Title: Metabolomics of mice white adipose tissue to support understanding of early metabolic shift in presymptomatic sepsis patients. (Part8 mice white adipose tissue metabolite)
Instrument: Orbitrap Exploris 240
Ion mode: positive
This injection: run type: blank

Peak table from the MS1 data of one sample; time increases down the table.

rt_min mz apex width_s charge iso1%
9.12 109.065 8.1e4 9 - -
9.12 89.071 7.5e4 7 - -
9.13 592.128 2.6e5 3 - -
9.13 600.698 1.1e5 21 - -
9.14 437.296 1.1e5 3 - -
9.14 137.096 8.4e4 7 - -
9.14 163.075 7.6e4 5 - -
9.15 521.328 8.2e4 5 - -
9.15 512.795 6.5e4 5 - -
9.16 372.893 9.1e4 7 - -
9.16 537.535 8.7e4 7 - -
9.16 190.077 8.5e4 7 - -
9.16 121.101 8.5e4 11 - -
9.16 135.117 7.9e4 7 - -
9.16 420.319 7.6e4 3 - -
9.16 98.079 7.4e4 7 - -
9.17 746.562 1.5e5 7 - -
9.17 115.039 1.5e5 7 - -
9.17 264.253 1.2e5 5 - -
9.17 413.266 1.1e5 11 - -
9.17 699.267 8.4e4 5 - -
9.17 371.101 7.3e4 5 - -
9.17 144.065 5.8e4 5 - -
9.18 255.232 3.3e5 16 - -
9.18 616.463 1.3e5 6 - -
9.18 654.259 1.1e5 8 - -
9.18 376.297 1.0e5 7 - -
9.18 548.452 6.9e4 6 - -
9.20 467.205 3.2e5 4 - -
9.20 445.224 2.3e5 3 - -
9.20 458.181 2.1e5 3 - -
9.20 528.411 2.1e5 8 - -
9.20 572.437 1.9e5 5 - -
9.20 341.266 1.6e5 3 - -
9.20 463.136 1.3e5 3 - -
9.20 350.327 1.3e5 5 - -
9.20 311.116 1.2e5 3 - -
9.20 428.270 1.1e5 7 - -
9.20 236.072 9.8e4 7 - -
9.20 543.340 9.7e4 9 - -
9.20 557.349 8.2e4 3 - -
9.20 427.378 8.0e4 5 - -
9.21 387.274 2.8e5 5 - -
9.21 484.384 2.6e5 5 - -
9.21 213.185 1.8e5 5 - -
9.21 237.221 1.4e5 10 - -
9.21 123.092 1.1e5 23 - -
9.21 195.174 1.0e5 3 - -
9.21 313.236 1.0e5 9 - -
9.21 499.314 9.8e4 4 - -
9.22 482.405 7.2e4 6 - -
9.22 272.258 7.1e4 5 - -
9.22 255.158 6.2e4 5 - -
9.23 396.332 3.7e5 9 1 24
9.23 313.330 8.5e4 8 - -
9.24 226.217 1.6e5 5 - -
9.24 115.039 1.3e5 8 - -
9.24 438.379 1.3e5 18 - -
9.24 217.068 1.1e5 7 - -
9.24 295.226 1.0e5 5 - -
9.24 129.055 9.8e4 19 - -
9.24 491.309 9.1e4 14 - -
9.25 437.374 2.2e5 3 - -
9.25 321.149 2.0e5 3 - -
9.25 787.867 2.0e5 5 - -
9.25 300.290 2.0e5 5 - -
9.25 97.101 1.1e5 7 - -
9.25 158.097 1.0e5 29 - -
9.25 654.333 9.7e4 12 - -
9.25 244.191 9.4e4 16 - -
9.26 109.101 4.0e5 6 - -
9.26 193.143 8.0e4 6 - -
9.27 301.218 4.4e5 4 - -
9.27 415.210 4.0e5 5 - -
9.27 201.185 3.6e5 4 - -
9.27 323.200 3.5e5 5 - -
9.27 306.264 2.8e5 5 - -
9.27 372.347 2.6e5 4 - -
9.27 315.234 2.3e5 3 - -
9.27 332.261 2.2e5 3 - -
9.27 215.201 2.1e5 3 - -
9.27 377.254 2.0e5 3 - -
9.27 375.146 1.9e5 3 - -
9.27 408.296 1.5e5 5 - -
9.27 317.248 1.4e5 3 - -
9.27 667.479 1.4e5 10 - -
9.27 223.169 1.1e5 38 - -
9.27 144.983 8.4e4 11 - -
9.28 95.085 4.0e5 5 - -
9.28 310.238 3.9e5 4 - -
9.28 637.468 2.4e5 20 2 80
9.28 337.216 1.8e5 3 - -
9.28 394.353 1.6e5 5 - -
9.28 165.164 1.4e5 3 - -
9.28 364.834 1.3e5 37 - -
9.28 237.148 1.3e5 6 - -
9.28 85.101 1.2e5 31 - -
9.28 181.086 1.1e5 3 - -
9.28 128.107 8.7e4 17 - -
9.28 211.206 7.2e4 5 - -
9.29 385.293 4.3e5 4 - -
9.29 503.205 4.2e5 4 - -
9.29 233.190 3.8e5 4 - -
9.29 499.314 1.1e5 5 - -
9.30 89.085 8.2e4 25 - -
9.32 645.466 1.4e5 12 2 100
9.32 237.185 8.8e4 18 - -
9.32 70.065 8.1e4 16 - -
9.33 113.096 8.5e4 8 - -
9.33 239.200 8.2e4 10 - -
9.33 564.359 7.9e4 9 - -
9.33 454.767 6.4e4 3 - -
9.34 518.813 9.0e4 10 - -
9.34 190.077 8.5e4 12 - -
9.35 214.217 1.8e5 5 - -
9.35 243.195 8.6e4 16 - -
9.35 207.174 7.3e4 3 - -
9.35 255.158 6.6e4 8 - -
9.36 407.337 1.8e5 3 - -
9.36 665.461 6.8e4 4 - -
9.37 174.962 9.2e4 11 - -
9.37 601.374 7.9e4 5 - -
9.38 115.039 1.3e5 6 - -
9.38 313.329 9.4e4 15 - -
9.39 355.285 9.5e4 7 - -
9.39 441.298 6.9e4 5 - -
9.40 383.304 1.7e5 11 - -
9.40 398.275 1.2e5 12 - -
9.40 366.865 9.8e4 19 - -
9.40 395.277 9.3e4 3 - -
9.40 246.862 8.2e4 9 - -
9.40 287.149 7.3e4 5 - -
9.40 315.134 7.3e4 9 - -
9.40 253.143 6.8e4 7 - -
9.41 253.216 2.1e5 6 - -
9.41 443.241 1.2e5 7 - -
9.41 388.278 1.2e5 7 - -
9.41 329.280 1.2e5 3 - -
9.41 293.209 8.0e4 5 - -
9.41 131.070 7.0e4 5 - -
9.42 189.112 9.7e4 28 - -
9.42 144.066 7.7e4 10 - -
9.44 271.190 4.3e5 4 - -
9.44 293.173 3.0e5 3 - -
9.44 719.445 2.9e5 5 2 61
9.44 473.345 2.2e5 4 - -
9.44 288.217 2.0e5 4 - -
9.44 623.453 1.7e5 11 2 62
9.44 413.251 1.7e5 3 - -
9.44 741.459 1.6e5 6 2 86
9.44 373.259 1.3e5 3 - -
9.44 277.180 9.7e4 74 - -
9.44 89.071 9.3e4 14 - -
9.44 111.080 8.4e4 13 - -
9.44 281.912 8.2e4 8 - -
9.44 190.988 8.0e4 4 - -
9.44 67.054 7.1e4 11 - -
9.45 402.339 1.3e5 9 - -
9.45 149.961 8.5e4 7 - -
9.45 298.274 8.5e4 3 - -
9.45 158.962 6.9e4 6 - -
9.46 344.227 2.9e5 14 - -
9.46 364.227 2.5e5 5 - -
9.47 390.358 2.6e5 10 - -
9.47 393.309 2.2e5 3 - -
9.47 267.268 1.6e5 16 - -
9.47 115.039 1.4e5 8 - -
9.47 380.301 1.2e5 4 - -
9.47 349.181 1.1e5 5 - -
9.47 392.287 1.1e5 33 - -
9.47 654.332 9.2e4 5 - -
9.47 86.060 8.6e4 91 - -
9.47 267.231 8.1e4 7 - -
9.47 127.075 7.9e4 9 - -
9.47 507.794 7.0e4 7 - -
9.48 225.184 7.1e4 12 - -
9.49 615.957 2.2e5 21 - -
9.49 214.217 1.2e5 3 - -
9.49 175.090 9.9e4 159 - -
9.49 99.044 9.5e4 16 - -
9.49 70.065 8.7e4 11 - -
9.49 121.101 8.0e4 13 - -
9.50 472.780 7.3e4 11 - -
9.51 601.440 1.9e5 11 2 62
9.52 96.044 8.2e4 5 - -
9.52 446.802 8.2e4 10 - -
9.52 528.768 7.8e4 8 - -
9.52 337.272 7.3e4 12 - -
9.53 615.455 2.5e5 18 - -
9.53 616.462 2.3e5 5 - -
9.53 660.489 1.9e5 3 - -
9.53 665.461 1.0e5 7 - -
9.53 72.044 9.4e4 43 - -
9.53 237.221 8.5e4 8 - -
9.53 65.264 7.0e4 3 - -
9.53 296.899 6.7e4 9 - -
9.53 649.304 6.7e4 7 - -
9.55 264.253 2.8e5 3 - -
9.55 572.437 2.4e5 3 - -
9.55 280.225 2.4e5 5 - -
9.55 361.222 2.3e5 5 - -
9.55 355.286 1.2e5 3 - -
9.55 434.276 1.1e5 7 - -
9.55 146.081 1.0e5 21 - -
9.55 143.070 8.8e4 5 - -
9.55 237.185 8.7e4 6 - -
9.56 269.209 3.1e5 4 - -
9.56 528.411 2.3e5 4 - -
9.56 513.322 1.2e5 68 - -
9.56 354.270 9.0e4 6 - -
9.56 129.055 7.9e4 3 - -
9.56 139.112 7.7e4 9 - -
9.57 484.384 2.5e5 5 - -
9.57 441.298 8.2e4 7 - -
9.57 427.378 7.7e4 8 - -
9.58 335.279 2.6e5 5 - -
9.58 440.358 2.5e5 4 - -
9.58 396.332 2.4e5 5 - -
9.58 408.253 1.7e5 9 - -
9.58 469.295 1.3e5 21 - -
9.58 579.361 1.2e5 15 - -
9.58 89.085 9.9e4 41 - -
9.58 103.050 7.8e4 7 - -
9.58 97.101 7.0e4 12 - -
9.59 308.280 3.7e5 5 - -
9.59 352.306 2.3e5 5 - -
9.59 297.242 1.3e5 28 - -
9.59 298.311 1.2e5 6 - -
9.59 491.308 9.6e4 18 - -
9.60 446.774 1.2e5 5 - -
9.60 411.262 8.3e4 3 - -
9.61 298.274 1.8e5 6 - -
9.61 280.263 1.2e5 6 - -
9.61 293.209 1.1e5 3 - -
9.61 535.335 1.0e5 37 - -
9.61 694.496 8.4e4 12 - -
9.62 724.452 3.6e5 5 1 38
9.62 341.172 2.2e5 5 - -
9.62 644.494 2.0e5 4 - -
9.62 105.070 1.2e5 4 - -
9.62 281.912 8.3e4 7 - -
9.62 131.070 7.2e4 5 - -
9.63 433.274 3.9e5 9 2 62
9.63 320.243 1.7e5 7 - -
9.63 579.426 1.7e5 10 2 76
9.63 291.195 9.2e4 81 - -
9.63 239.201 7.6e4 3 - -
9.63 337.272 6.9e4 3 - -
9.63 518.813 5.9e4 3 - -
9.64 241.216 2.0e5 7 - -
9.64 452.280 1.8e5 10 - -
9.64 768.478 1.6e5 3 - -
9.64 688.521 1.2e5 3 - -
9.64 385.256 7.4e4 4 - -
9.64 380.301 7.2e4 3 - -
9.64 281.210 6.8e4 4 - -
9.65 387.274 2.3e5 6 - -
9.65 298.347 1.1e5 4 - -
9.65 443.241 9.4e4 3 - -
9.65 199.126 8.0e4 7 - -
9.65 665.460 7.2e4 4 - -
9.67 548.452 8.8e4 73 - -
9.68 375.290 4.4e5 5 2 54
9.68 227.164 2.2e5 7 - -
9.68 366.777 1.5e5 3 - -
9.68 127.112 9.7e4 11 - -
9.68 129.055 9.0e4 7 - -
9.69 397.304 4.3e5 5 2 49
9.69 593.442 2.5e5 19 - -
9.69 325.178 2.1e5 8 - -
9.69 199.133 2.1e5 5 - -
9.69 139.112 1.9e5 7 - -
9.69 301.216 1.8e5 3 - -
9.69 115.039 1.5e5 18 - -
9.69 332.279 1.3e5 5 - -
9.69 121.101 1.2e5 18 - -
9.69 520.333 1.2e5 117 - -
9.69 350.947 9.6e4 37 - -
9.69 172.170 7.8e4 18 - -
9.70 701.409 8.7e4 7 - -
9.70 415.211 7.3e4 6 - -
9.71 441.330 1.7e5 4 - -
9.71 198.185 9.5e4 39 - -
9.71 495.224 8.5e4 53 - -
9.71 532.711 7.6e4 41 - -
9.71 295.225 7.5e4 5 - -
9.72 419.819 1.4e5 3 - -
9.72 237.221 9.1e4 8 - -
9.72 557.348 9.0e4 27 - -
9.72 255.158 7.3e4 59 - -
9.72 624.237 6.7e4 17 - -
9.73 177.112 1.5e5 5 - -
9.73 71.049 1.3e5 4 - -
9.73 463.343 1.3e5 3 - -
9.73 337.272 6.4e4 9 - -
9.74 372.347 4.4e5 3 - -
9.74 557.414 2.2e5 8 2 54
9.74 394.330 1.6e5 3 - -
9.74 70.073 1.1e5 37 - -
9.74 472.780 9.5e4 68 - -
9.74 67.054 8.5e4 11 - -
9.74 299.014 7.6e4 14 - -
9.75 540.332 3.7e5 10 1 33
9.75 496.306 2.7e5 9 - -
9.75 449.318 2.4e5 4 - -
9.75 385.136 8.9e4 15 - -
9.75 570.458 6.9e4 6 - -
9.75 335.279 6.0e4 3 - -
9.76 391.315 1.2e5 3 - -
9.76 440.268 9.7e4 5 - -
9.76 365.303 9.6e4 17 - -
9.76 564.359 8.2e4 23 - -
9.76 288.290 7.7e4 11 - -
9.76 183.174 7.6e4 51 - -
9.76 267.231 7.4e4 14 - -
9.76 249.206 7.1e4 5 - -
9.78 343.295 2.1e5 10 - -
9.78 593.944 1.6e5 21 - -
9.78 190.988 7.9e4 16 - -
9.78 113.096 7.7e4 26 - -
9.78 285.298 7.1e4 7 - -
9.78 521.773 6.4e4 7 - -
9.78 239.200 6.0e4 11 - -
9.79 482.405 8.7e4 18 - -
9.79 97.101 7.3e4 3 - -
9.79 136.990 7.0e4 7 - -
9.79 313.178 6.4e4 22 - -
9.80 267.194 1.7e5 6 - -
9.80 609.881 8.4e4 9 - -
9.80 131.070 7.4e4 24 - -
9.80 177.956 6.6e4 9 - -
9.81 406.121 2.4e5 5 - -
9.81 230.890 7.1e4 18 - -
9.81 89.071 6.9e4 4 - -
9.81 653.407 6.7e4 3 - -
9.81 408.118 6.6e4 3 - -
9.81 154.123 6.1e4 5 - -
9.81 123.055 6.0e4 10 - -
9.82 209.190 1.7e5 9 - -
9.82 244.227 1.3e5 30 - -
9.82 133.960 6.3e4 8 - -
9.83 73.969 5.7e4 5 - -
9.84 143.107 7.2e4 5 - -
9.84 326.147 5.6e4 3 - -
9.84 394.352 5.6e4 5 - -
9.85 535.400 1.4e5 11 2 54
9.85 339.215 9.5e4 3 - -
9.85 187.096 6.5e4 5 - -
9.85 268.227 6.4e4 6 - -
9.86 383.141 1.6e5 5 - -
9.86 299.222 1.4e5 4 - -
9.86 240.232 1.1e5 5 - -
9.86 70.065 8.0e4 6 - -
9.86 579.361 6.5e4 4 - -
9.86 257.248 5.9e4 17 - -
9.87 214.217 2.2e5 5 - -
9.87 125.107 6.1e4 9 - -
9.88 301.238 1.6e5 4 - -
9.88 319.284 5.5e4 6 - -
9.90 229.143 6.5e4 7 - -
9.90 233.175 5.3e4 6 - -
9.91 97.101 6.9e4 7 - -
9.91 199.126 5.5e4 7 - -
9.92 571.429 2.7e5 21 2 58
9.92 289.237 1.9e5 5 - -
9.92 311.220 1.3e5 6 - -
9.92 513.387 1.3e5 14 - -
9.92 233.190 7.7e4 4 - -
9.92 380.301 7.1e4 10 - -
9.92 315.253 7.0e4 9 - -
9.93 227.201 3.3e5 5 - -
9.93 115.039 1.4e5 19 - -
9.93 491.309 8.0e4 4 - -
9.93 127.075 7.1e4 11 - -
9.93 526.431 6.7e4 5 - -
9.93 609.881 6.1e4 5 - -
9.93 215.126 6.0e4 16 - -
9.93 481.817 6.0e4 22 - -
9.94 565.855 1.0e5 62 - -
9.94 333.264 9.3e4 3 - -
9.94 601.374 6.7e4 10 - -
9.94 207.174 6.2e4 7 - -
9.94 287.269 5.5e4 3 - -
9.94 158.962 5.0e4 4 - -
9.95 127.112 1.4e5 7 - -
9.95 614.448 1.1e5 3 - -
9.95 513.889 6.6e4 6 - -
9.95 223.206 5.9e4 8 - -
9.96 285.242 3.2e5 8 - -
9.96 329.211 1.9e5 5 - -
9.96 243.195 1.8e5 6 - -
9.96 276.290 1.6e5 5 - -
9.96 356.352 1.2e5 4 - -
9.96 327.078 8.9e4 40 - -
9.96 237.221 8.7e4 12 - -
9.96 295.226 8.2e4 10 - -
9.96 356.247 8.1e4 3 - -
9.96 119.086 5.5e4 7 - -
9.97 570.422 1.4e5 3 - -
9.97 624.236 8.0e4 27 - -
